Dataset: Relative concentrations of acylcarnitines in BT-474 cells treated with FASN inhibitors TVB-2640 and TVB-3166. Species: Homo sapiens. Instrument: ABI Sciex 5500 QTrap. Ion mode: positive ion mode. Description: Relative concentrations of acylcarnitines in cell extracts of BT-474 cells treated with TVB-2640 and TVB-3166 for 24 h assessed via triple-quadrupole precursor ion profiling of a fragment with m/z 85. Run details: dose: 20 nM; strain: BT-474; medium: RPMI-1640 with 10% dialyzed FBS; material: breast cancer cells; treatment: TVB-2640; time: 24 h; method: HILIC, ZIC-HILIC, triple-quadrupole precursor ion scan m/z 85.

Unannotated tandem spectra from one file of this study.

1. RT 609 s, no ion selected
- over 33%: 276.2,321.7,321.9,322.1,322.3,322.9,323.2
- 8 to 33%: 210.9,217.2,227.9,250.3,304.0,322.7,323.5

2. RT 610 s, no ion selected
- over 33%: 322.1
- 8 to 33%: 213.3,258.1,258.3,268.3,304.2,305.1,321.7,322.8,322.9,323.2,324.2,339.3,366.8

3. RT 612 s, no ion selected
- over 33%: 276.2,304.0,321.9,322.2,322.8,323.0
- 8 to 33%: 249.1,257.9,258.1,292.5,293.3,304.3,305.2,367.5

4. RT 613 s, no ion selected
- over 33%: 276.4,321.8,322.0,322.3,323.0
- 8 to 33%: 258.2,275.8,276.0,304.0,305.1,321.6,323.4,338.8,367.3

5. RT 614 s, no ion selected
- over 33%: 304.3,321.9,322.1
- 8 to 33%: 258.0,273.8,276.1,276.9,303.7,304.0,304.1,310.3,322.9,323.1,323.3

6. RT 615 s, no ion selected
- over 33%: 211.3,277.2,283.5,304.3,322.0,322.2,322.9,323.2,370.3
- 8 to 33%: 199.2,207.9,225.3,258.1,259.2

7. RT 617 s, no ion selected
- over 33%: 208.2,242.9,258.3,277.0,321.6,321.8,322.0,322.2,322.8,323.1,323.5
- 8 to 33%: 204.2,211.3,223.2

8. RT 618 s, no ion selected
- over 33%: 208.0,224.9,257.7,275.9,276.4,321.8,322.1,322.3,323.0,366.9
- 8 to 33%: 185.4,187.2,190.0,194.1

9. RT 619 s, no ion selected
- over 33%: 198.4,199.3,203.5,208.2,208.6,212.2,214.9,222.4,224.1,228.2,272.4,322.0,322.3,370.4

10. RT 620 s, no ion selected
- over 33%: 204.0,208.3,212.4,228.4,242.7,246.3,258.1,263.0,282.4,321.8,322.4,339.9,340.6,358.6

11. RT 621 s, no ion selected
- over 33%: 185.2,189.2,202.7,205.1,207.8,211.0,211.3,222.2,227.3,230.9,235.2,243.8,350.4,370.2

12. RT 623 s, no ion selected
- over 33%: 185.1,186.2,191.2,202.7,203.1,203.4,208.2,213.4,244.1,246.5,268.4,274.2,274.4,360.3
